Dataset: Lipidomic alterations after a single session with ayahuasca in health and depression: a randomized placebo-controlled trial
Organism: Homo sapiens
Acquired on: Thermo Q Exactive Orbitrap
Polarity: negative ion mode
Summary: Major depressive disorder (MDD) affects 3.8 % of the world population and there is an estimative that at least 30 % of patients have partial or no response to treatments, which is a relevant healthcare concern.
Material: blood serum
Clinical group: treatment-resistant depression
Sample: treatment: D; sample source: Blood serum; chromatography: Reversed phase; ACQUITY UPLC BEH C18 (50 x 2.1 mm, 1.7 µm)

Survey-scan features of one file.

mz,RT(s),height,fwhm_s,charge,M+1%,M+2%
279.9179,88,1.1e5,13,-,-,-
144.0277,89,1.9e5,13,-,-,-
354.2650,89,1.2e5,5,-,-,-
753.1889,90,3.0e5,4,1,30,-
240.9454,90,1.2e5,28,-,-,-
537.3464,91,1.4e5,9,-,-,-
756.1631,91,9.3e4,4,-,-,-
131.0350,91,8.9e4,15,-,-,-
146.9720,91,1.3e5,29,-,-,-
817.2015,92,1.8e5,4,-,-,-
987.0911,92,1.5e5,5,1,54,-
218.9633,92,9.1e4,64,-,-,-
499.1714,93,4.0e5,4,1,27,-
431.1839,93,3.0e5,5,1,34,-
141.0629,93,1.3e5,5,-,-,-
355.1675,93,1.1e5,5,-,-,-
385.1783,93,9.0e4,5,-,-,-
434.8612,95,3.6e5,57,-,-,-
314.8733,95,1.1e5,35,-,-,-
294.1245,95,9.4e4,6,-,-,-
295.1214,95,8.5e4,4,-,-,-
156.9441,96,4.1e5,186,-,-,-
234.1026,96,2.0e5,4,-,-,-
371.8682,96,1.4e5,47,-,-,-
188.0353,96,1.1e5,47,-,-,-
220.9959,96,1.1e5,64,-,-,-
146.9612,96,1.0e5,10,-,-,-
164.0387,96,8.8e4,15,-,-,-
372.8655,98,1.2e5,15,-,-,-
294.8882,99,1.8e5,55,-,-,-
221.0667,100,2.6e5,3,-,-,-
433.9552,100,1.2e5,47,-,-,-
220.1190,100,1.1e5,7,-,-,-
457.2356,101,1.3e5,7,-,-,-
348.8756,101,1.2e5,26,-,-,-
376.8913,101,1.1e5,56,-,-,-
209.9690,102,5.4e5,49,-,-,-
546.2590,102,1.5e5,50,1,49,-
125.9002,102,1.2e5,17,-,-,-
141.0116,102,3.2e5,18,-,-,-
753.1887,102,1.6e5,9,-,-,-
430.8355,102,1.4e5,22,-,-,-
270.8986,102,1.0e5,12,-,-,-
293.8911,103,2.8e5,54,-,-,-
130.9922,103,1.5e5,12,-,-,-
319.2125,103,9.2e4,4,-,-,-
375.8940,104,1.8e5,55,-,-,-
190.8946,104,1.2e5,51,-,-,-
312.8988,105,2.2e5,47,-,-,-
334.8965,105,1.8e5,39,-,-,-
572.8049,105,1.1e5,26,1,48,-
155.1077,105,8.8e4,43,-,-,-
311.9016,105,2.8e5,56,-,-,-
125.0432,105,1.4e5,11,-,-,-
373.8976,105,1.4e5,27,-,-,-
467.3131,105,1.1e5,4,-,-,-
817.2021,106,1.6e5,8,-,-,-
391.9083,107,4.9e5,45,-,-,-
295.9202,107,1.2e5,19,-,-,-
293.9456,107,1.0e5,27,-,-,-
140.9129,107,9.4e4,53,-,-,-
393.9045,108,1.4e5,18,-,-,-
332.8839,108,1.3e5,53,-,-,-
366.8860,108,1.7e5,24,-,-,-
469.8855,108,1.4e5,19,-,-,-
187.1339,108,9.6e4,35,-,-,-
433.2357,108,8.9e4,5,-,-,-
315.9271,109,3.3e5,61,-,-,-
392.9057,109,2.9e5,58,-,-,-
654.8083,109,1.2e5,16,-,-,-
365.8887,109,9.2e4,24,-,-,-
292.9459,110,4.6e5,57,-,-,-
188.8975,110,1.6e5,27,-,-,-
512.8385,110,1.1e5,27,-,-,-
147.9630,110,1.7e5,38,-,-,-
121.9441,111,4.1e5,53,-,-,-
144.0275,111,2.1e5,12,-,-,-
197.9633,112,1.9e5,5,-,-,-
283.0287,112,9.5e4,5,-,-,-
397.9309,113,1.2e5,5,-,-,-
317.1604,114,1.8e5,7,-,-,-
582.9191,114,5.2e5,7,-,-,-
664.9766,114,3.4e5,4,-,-,-
129.9757,114,3.3e5,6,-,-,-
467.3134,114,3.2e5,7,-,-,-
375.9847,114,3.2e5,4,-,-,-
561.3074,114,3.1e5,4,-,-,-
364.9510,114,2.8e5,6,-,-,-
255.9603,114,2.8e5,13,-,-,-
547.3108,114,2.5e5,5,-,-,-
399.0398,114,2.1e5,6,-,-,-
287.0446,114,1.9e5,6,-,-,-
297.0080,114,1.9e5,7,-,-,-
198.9756,114,1.8e5,7,-,-,-
389.0763,114,1.8e5,6,-,-,-
528.9574,114,1.7e5,5,-,-,-
560.9368,114,1.6e5,7,-,-,-
337.2362,114,1.6e5,8,-,-,-
176.9836,114,1.5e5,10,-,-,-
246.9938,114,1.4e5,5,-,-,-
315.1448,114,1.3e5,10,-,-,-
660.8960,114,1.3e5,7,-,-,-
501.9161,114,1.2e5,10,-,-,-
181.0093,115,5.0e5,7,-,-,-
282.9481,115,4.9e5,7,-,-,-
200.9451,115,4.8e5,12,-,-,-
821.0032,115,4.5e5,4,-,-,-
194.9885,115,4.5e5,4,-,-,-
690.9930,115,4.4e5,4,-,-,-
410.9872,115,4.3e5,5,-,-,-
554.0066,115,4.2e5,3,-,-,-
492.9903,115,3.9e5,5,-,-,-
731.0120,115,3.8e5,4,-,-,-
227.0534,115,3.1e5,4,-,-,-
446.9816,115,3.0e5,4,-,-,-
417.2128,115,2.7e5,5,-,-,-
850.9638,115,2.6e5,4,-,-,-
746.9253,115,2.3e5,4,-,-,-
331.1397,115,1.9e5,11,-,-,-
459.2599,115,1.8e5,6,-,-,-
245.9967,115,1.6e5,13,-,-,-
382.0125,115,1.6e5,8,-,-,-
124.0014,115,1.5e5,3,-,-,-
375.2024,115,1.3e5,8,-,-,-
359.1710,115,1.3e5,8,-,-,-
307.9975,116,5.4e5,4,-,-,-
582.9730,116,5.3e5,7,-,-,-
768.9611,116,4.9e5,4,-,-,-
605.0042,116,4.5e5,3,-,-,-
164.9570,116,4.2e5,5,-,-,-
627.0183,116,3.8e5,5,-,-,-
405.2856,116,3.4e5,4,-,-,-
575.9268,116,3.3e5,4,-,-,-
155.0324,116,3.3e5,4,-,-,-
709.0216,116,3.1e5,4,-,-,-
194.9398,116,3.1e5,5,-,-,-
171.0275,116,2.7e5,6,-,-,-
430.9692,116,2.5e5,4,-,-,-
275.0262,116,2.4e5,6,-,-,-
537.3469,116,2.3e5,6,-,-,-
431.2284,116,2.2e5,4,-,-,-
605.9085,116,2.2e5,5,-,-,-
401.2180,116,1.9e5,7,-,-,-
314.9821,116,1.7e5,13,-,-,-
660.8421,116,1.5e5,5,-,-,-
113.0609,116,1.4e5,7,-,-,-
578.8922,116,1.4e5,10,-,-,-
500.9163,116,5.2e5,9,-,-,-
664.9216,116,4.8e5,5,-,-,-
276.9918,116,4.1e5,6,-,-,-
301.2175,116,3.9e5,7,-,-,-
282.9756,116,3.5e5,5,-,-,-
390.3123,116,3.0e5,6,-,-,-
330.9999,116,2.8e5,6,-,-,-
413.0027,116,2.8e5,5,-,-,-
241.1082,116,2.3e5,7,-,-,-
522.8977,116,2.2e5,7,-,-,-
348.9658,116,2.1e5,6,-,-,-
273.1346,116,2.0e5,6,-,-,-
329.1603,116,1.6e5,8,-,-,-
371.1702,116,1.6e5,7,-,-,-
389.2175,116,1.5e5,4,-,-,-
429.2131,116,1.4e5,7,-,-,-
468.3072,116,1.4e5,10,-,-,-
118.9695,117,5.0e5,7,-,-,-
478.9339,117,4.7e5,10,-,-,-
158.9754,117,2.9e5,13,-,-,-
243.1237,117,1.7e5,7,-,-,-
440.8946,117,1.6e5,8,-,-,-
256.9580,118,2.0e5,11,-,-,-
474.9081,119,1.2e5,6,-,-,-
337.9641,119,8.5e4,7,-,-,-
556.8565,119,1.4e5,10,-,-,-
130.0873,119,1.4e5,64,-,-,-
300.0097,119,8.7e4,4,-,-,-
336.9097,120,3.8e5,13,-,-,-
197.9631,120,3.4e5,7,-,-,-
231.1753,120,2.8e5,7,-,-,-
174.0019,120,1.4e5,4,-,-,-
146.9712,120,1.3e5,10,-,-,-
125.9001,120,1.1e5,16,-,-,-
144.0277,121,2.3e5,7,-,-,-
496.8899,121,1.7e5,6,-,-,-
230.0280,121,1.4e5,9,-,-,-
121.9441,122,4.1e5,85,-,-,-
414.8869,122,3.7e5,19,-,-,-
140.9129,122,1.2e5,40,-,-,-
247.1702,123,3.3e5,5,1,15,-
474.8538,123,1.8e5,20,-,-,-
279.9179,123,1.0e5,10,-,-,-
654.8079,126,8.5e4,15,-,-,-
156.9515,127,1.0e5,11,-,-,-
254.9067,128,1.0e5,18,-,-,-
300.9120,128,9.7e4,15,-,-,-
494.8279,130,8.9e4,15,-,-,-
572.8053,130,1.3e5,13,-,-,-
234.9758,130,1.1e5,100,-,-,-
430.8354,131,1.4e5,15,-,-,-
512.8382,131,1.3e5,14,-,-,-
323.1895,132,1.5e5,6,-,-,-
309.2048,133,3.1e5,5,1,18,-
396.8764,133,1.0e5,21,-,-,-
146.9719,133,1.4e5,18,-,-,-
125.9001,135,9.6e4,7,-,-,-
409.2360,136,1.8e5,7,1,24,-
403.0002,136,1.3e5,7,-,-,-
352.9380,137,1.5e5,8,-,-,-
162.9399,138,2.8e5,6,-,-,-
412.9049,138,2.5e5,7,-,-,-
142.9751,138,2.4e5,8,-,-,-
408.8793,138,1.7e5,7,-,-,-
430.8607,138,1.6e5,11,-,-,-
230.0281,138,1.3e5,8,-,-,-
183.9056,138,9.9e4,6,-,-,-
330.9017,139,2.9e5,8,-,-,-
238.9940,139,2.9e5,8,-,-,-
270.9351,139,2.6e5,8,-,-,-
144.0277,139,1.6e5,9,-,-,-
434.8864,139,1.0e5,9,-,-,-
320.9969,139,3.4e5,9,-,-,-
146.9603,140,1.5e5,29,-,-,-
589.3381,140,1.1e5,8,-,-,-
146.9612,141,1.0e5,5,-,-,-
141.0114,143,3.3e5,21,-,-,-
146.9735,143,1.1e5,6,-,-,-
257.1396,143,9.5e4,147,-,-,-
307.1223,144,2.7e5,5,-,-,-
333.2282,144,8.9e4,6,-,-,-
125.9001,146,9.2e4,25,-,-,-
234.9215,147,5.3e5,166,-,-,-
274.9718,147,3.7e5,85,-,-,-
316.9245,147,1.2e5,80,-,-,-
146.9718,147,1.3e5,24,-,-,-
165.0407,147,8.5e4,22,-,-,-
654.8084,148,1.0e5,30,-,-,-
274.8794,148,8.9e4,64,-,-,-
335.2203,150,5.4e5,7,1,19,-
349.2050,150,4.6e5,7,1,19,-
175.0975,150,8.7e4,86,-,-,-
174.9620,150,1.9e5,86,-,-,-
146.9607,150,1.2e5,6,-,-,-
146.9727,153,1.1e5,4,-,-,-
392.9064,153,3.4e5,122,-,-,-
470.8280,153,8.8e4,55,-,-,-
352.9487,154,1.1e5,58,-,-,-
245.9968,155,1.3e5,69,-,-,-
433.3171,155,1.1e5,4,-,-,-
218.9633,155,9.5e4,191,-,-,-
141.0119,158,2.9e5,24,-,-,-
434.8612,158,4.3e5,58,1,32,-
125.9000,158,8.8e4,15,-,-,-
399.2208,160,1.3e5,7,-,-,-
543.2843,160,8.9e4,18,-,-,-
385.2360,161,2.5e5,7,1,30,-
534.8203,161,1.0e5,54,-,-,-
436.8583,164,9.8e4,42,-,-,-
418.9671,164,9.5e4,10,-,-,-
376.8913,164,1.2e5,48,-,-,-
136.9360,164,8.5e4,81,-,-,-
141.0115,166,2.8e5,25,-,-,-
431.3014,167,1.5e5,7,-,-,-
332.8839,167,1.2e5,53,-,-,-
293.8911,169,3.6e5,65,-,-,-
494.8279,169,1.1e5,44,-,-,-
129.0194,169,1.1e5,54,-,-,-
234.9288,169,9.6e4,48,-,-,-
141.0624,170,1.4e5,21,-,-,-
312.8988,170,2.7e5,66,-,-,-
508.8125,173,1.4e5,56,1,42,-
149.0607,175,8.9e4,91,-,-,-
452.8726,176,1.0e5,39,-,-,-
430.8356,177,2.0e5,65,-,-,-
314.8733,177,9.7e4,35,-,-,-
209.9690,178,5.2e5,139,-,-,-
448.8461,178,1.1e5,58,-,-,-
294.8882,178,2.4e5,81,-,-,-
572.8055,178,1.6e5,42,-,-,-
311.9016,179,4.1e5,68,-,-,-
443.2398,179,1.3e5,7,-,-,-
417.2674,179,1.0e5,6,-,-,-
469.8853,180,2.6e5,110,-,-,-
242.2207,180,2.0e5,16,-,-,-
375.8940,180,1.9e5,54,-,-,-
453.1984,180,1.5e5,5,-,-,-
141.0620,180,1.4e5,11,-,-,-
125.9001,180,1.2e5,14,-,-,-
146.9720,180,1.1e5,18,-,-,-
157.0505,180,8.7e4,120,-,-,-
315.9273,181,4.0e5,176,-,-,-
444.8636,181,9.6e4,69,-,-,-
372.8652,182,1.8e5,26,-,-,-
524.2780,182,1.6e5,6,-,-,-
512.8384,182,1.4e5,46,-,-,-
279.9179,182,1.3e5,8,-,-,-
437.2219,182,1.2e5,5,-,-,-
293.9455,182,9.4e4,45,-,-,-
141.0117,184,2.4e5,33,-,-,-
146.9599,184,1.4e5,29,-,-,-
140.9728,185,1.4e5,28,-,-,-
337.1428,189,4.0e5,6,1,23,46
470.8851,189,9.3e4,32,-,-,-
347.1715,190,4.2e5,6,1,21,-
146.9718,190,1.3e5,10,-,-,-
329.2486,191,5.0e5,10,-,-,-
348.2755,191,4.0e5,22,1,22,-
236.9531,192,1.5e5,113,-,-,-
355.9778,193,4.7e5,199,1,21,-
141.0618,194,1.3e5,21,-,-,-
330.2519,194,1.2e5,8,-,-,-
155.1077,194,8.7e4,21,-,-,-
500.2784,195,2.4e5,6,-,-,-
457.9983,195,1.2e5,22,-,-,-
217.1080,195,8.7e4,40,-,-,-
412.8953,195,1.7e5,38,-,-,-
442.9797,195,1.3e5,23,-,-,-
125.9002,195,1.3e5,18,-,-,-
568.9478,195,9.5e4,29,-,-,-
550.8398,195,8.7e4,15,-,-,-
216.9942,197,4.1e5,32,-,-,-
141.0114,197,2.5e5,31,-,-,-
490.8731,197,1.1e5,54,-,-,-
216.9164,198,1.9e5,7,-,-,-
301.0107,198,1.1e5,18,-,-,-
270.9262,198,5.3e5,56,-,-,-
194.9557,198,2.4e5,49,-,-,-
314.9804,198,2.0e5,51,-,-,-
408.8696,198,1.5e5,40,-,-,-
279.9180,198,1.4e5,7,-,-,-
276.9313,198,9.6e4,32,-,-,-
274.9621,198,8.7e4,32,-,-,-
538.9982,199,2.4e5,30,-,-,-
300.0095,200,5.0e5,70,-,-,-
209.9341,200,2.4e5,170,-,-,-
390.9138,200,2.2e5,39,-,-,-
287.9115,201,3.7e5,147,-,-,-
373.8976,201,3.1e5,99,-,-,-
412.9502,201,1.1e5,67,-,-,-
217.0886,202,2.0e5,38,-,-,-
336.8938,202,1.4e5,65,-,-,-
159.0149,202,9.9e4,18,-,-,-
316.9125,202,9.5e4,18,-,-,-
255.9487,203,3.9e5,28,-,-,-
344.9989,203,2.5e5,20,-,-,-
400.9981,203,2.4e5,25,1,33,-
378.9850,203,1.5e5,21,-,-,-
222.9764,203,1.5e5,12,-,-,-
424.8561,203,1.2e5,15,-,-,-
154.0622,203,1.2e5,64,-,-,-
442.0197,203,1.0e5,20,-,-,-
314.9158,204,3.2e5,20,-,-,-
476.9846,204,2.6e5,18,-,-,-
532.9813,204,2.5e5,26,-,-,-
302.9989,204,1.7e5,27,-,-,-
123.0564,204,8.8e4,7,-,-,-
425.0403,204,8.6e4,15,-,-,-
256.9459,204,4.4e5,20,-,-,-
343.0370,204,4.0e5,15,-,-,-
379.0036,204,3.4e5,12,1,36,-
174.9924,204,2.6e5,44,-,-,-
176.9809,204,2.3e5,13,-,-,-
216.9195,204,2.1e5,10,-,-,-
217.0171,204,1.9e5,54,-,-,-
336.9517,204,1.8e5,19,-,-,-
221.9994,204,1.3e5,18,-,-,-
501.0262,204,1.1e5,12,-,-,-
478.9838,204,1.0e5,7,-,-,-
216.9920,205,5.3e5,65,-,-,-
217.0118,205,4.3e5,25,-,-,-
284.9905,205,4.2e5,67,-,-,-
394.9814,205,3.7e5,17,-,-,-
268.9014,205,3.0e5,121,-,-,-
188.8976,205,2.1e5,122,-,-,-
428.9147,205,1.5e5,17,-,-,-
125.9002,205,1.3e5,5,-,-,-
396.9822,205,1.2e5,30,-,-,-
178.9782,205,1.2e5,21,-,-,-
206.9805,205,8.9e4,29,-,-,-
441.0178,206,3.9e5,18,-,-,-
360.9767,206,3.3e5,32,-,-,-
365.0314,206,2.7e5,26,1,22,-
269.0131,206,2.0e5,23,-,-,-
256.9194,206,1.7e5,71,-,-,-
142.0121,206,9.8e4,45,-,-,-
355.0106,206,9.3e4,69,-,-,-
299.1500,206,9.1e4,7,-,-,-
443.0152,206,8.6e4,5,-,-,-
318.9949,206,2.7e5,28,1,32,-
264.9461,206,2.5e5,27,-,-,-
517.0037,206,2.2e5,17,-,-,-
157.0355,206,1.6e5,17,-,-,-
224.9928,206,1.6e5,45,-,-,-
203.9827,206,1.3e5,34,-,-,-
345.0346,206,1.2e5,12,-,-,-
543.2838,206,1.0e5,16,-,-,-
211.9313,206,9.7e4,129,-,-,-
309.0318,206,8.5e4,18,-,-,-
203.0296,207,4.3e5,25,-,-,-
216.9889,207,1.9e5,33,-,-,-
217.0201,207,1.1e5,20,-,-,-
219.9991,207,1.0e5,35,-,-,-
